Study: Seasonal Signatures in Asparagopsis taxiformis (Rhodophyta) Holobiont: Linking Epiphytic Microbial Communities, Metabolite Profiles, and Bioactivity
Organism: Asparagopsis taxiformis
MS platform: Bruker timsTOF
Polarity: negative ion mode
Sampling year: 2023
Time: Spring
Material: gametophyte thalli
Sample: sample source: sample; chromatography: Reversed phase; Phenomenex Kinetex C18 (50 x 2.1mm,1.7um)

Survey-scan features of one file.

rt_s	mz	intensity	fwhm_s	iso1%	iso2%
663	290.776	1.9e3	29	-	-
663	909.431	1.6e3	23	-	-
665	759.617	2.9e3	64	-	-
665	779.509	1.9e3	29	-	-
665	199.170	1.8e3	27	-	-
665	332.728	1.6e3	16	-	-
665	365.265	1.3e3	22	-	-
666	735.527	2.6e3	60	65	-
666	443.141	2.5e3	88	-	-
666	873.505	1.7e3	17	-	-
666	871.361	1.4e3	10	-	-
666	334.726	1.4e3	16	-	-
668	531.469	2.9e3	27	-	-
668	775.438	1.8e3	8	-	-
668	189.874	1.6e3	37	-	-
668	612.386	1.5e3	16	-	-
669	564.345	3.7e3	6	-	-
669	716.523	2.4e3	33	-	-
669	141.017	2.3e3	52	-	-
669	965.449	2.2e3	8	-	-
669	763.578	2.1e3	77	-	-
669	760.620	1.8e3	62	-	-
669	320.998	1.7e3	9	-	-
669	955.419	1.6e3	6	-	-
669	131.944	1.2e3	15	-	-
671	115.921	4.1e3	62	-	-
671	353.343	3.0e3	10	-	-
671	302.988	1.8e3	9	-	-
671	1029.396	1.7e3	14	-	-
671	842.486	1.6e3	19	-	-
671	528.450	1.5e3	11	-	-
671	253.093	1.5e3	57	-	-
671	198.840	1.5e3	34	-	-
671	692.375	1.2e3	8	-	-
672	602.464	3.6e3	13	50	-
672	850.505	3.3e3	24	-	-
672	101.934	2.7e3	59	-	-
672	1043.413	2.5e3	13	60	-
672	1015.540	1.8e3	8	-	-
672	144.965	1.7e3	114	-	-
674	864.520	3.0e3	26	48	-
674	804.500	2.8e3	28	-	-
674	878.469	1.4e3	14	-	-
675	847.497	1.4e3	12	-	-
675	959.494	1.3e3	7	-	-
676	861.432	2.5e3	9	-	-
676	840.477	2.2e3	44	-	-
676	787.550	2.2e3	8	-	-
676	869.462	2.0e3	10	-	-
676	851.509	1.7e3	19	-	-
676	859.434	1.6e3	10	-	-
678	326.270	2.6e3	8	-	-
678	885.477	1.9e3	9	-	-
678	973.511	1.4e3	7	-	-
679	476.276	3.8e3	11	-	-
679	496.282	3.4e3	10	-	-
679	556.302	2.6e3	9	-	-
679	391.021	1.9e3	8	-	-
679	332.296	1.7e3	7	-	-
679	694.391	1.6e3	8	-	-
680	405.037	2.0e3	8	-	-
680	316.739	1.4e3	14	-	-
682	913.588	3.4e3	7	59	-
682	680.375	2.8e3	17	-	-
682	875.529	1.8e3	6	-	-
683	298.239	1.9e3	8	-	-
686	423.421	1.7e3	22	-	-
686	481.426	1.6e3	5	-	-
688	720.296	2.2e3	7	-	-
690	937.588	2.4e3	13	-	-
691	144.965	1.4e3	8	-	-
692	973.565	2.2e3	12	-	-
693	316.890	1.7e3	17	-	-
694	199.897	1.5e3	16	-	-
694	174.841	1.2e3	11	-	-
695	176.949	3.0e3	24	-	-
695	316.739	1.2e3	5	-	-
697	237.916	3.1e3	20	-	-
697	376.856	2.7e3	17	-	-
698	378.852	2.7e3	14	-	-
698	174.954	1.6e3	10	-	-
700	216.854	3.3e3	45	-	-
700	154.948	3.1e3	20	-	-
700	320.881	3.0e3	11	-	-
700	156.944	1.5e3	13	-	-
701	201.893	3.0e3	13	-	-
701	298.879	2.7e3	11	-	-
701	119.925	2.1e3	13	-	-
701	384.836	2.1e3	16	-	-
701	300.875	1.9e3	12	-	-
701	380.848	1.6e3	9	-	-
702	240.908	3.9e3	16	-	-
702	180.941	3.7e3	15	-	-
702	416.814	3.6e3	14	42	79
702	100.968	2.7e3	19	-	-
702	356.848	2.6e3	22	-	-
702	436.820	2.6e3	11	-	-
702	239.912	2.2e3	17	-	-
702	174.887	1.7e3	11	-	-
702	438.819	1.6e3	8	-	-
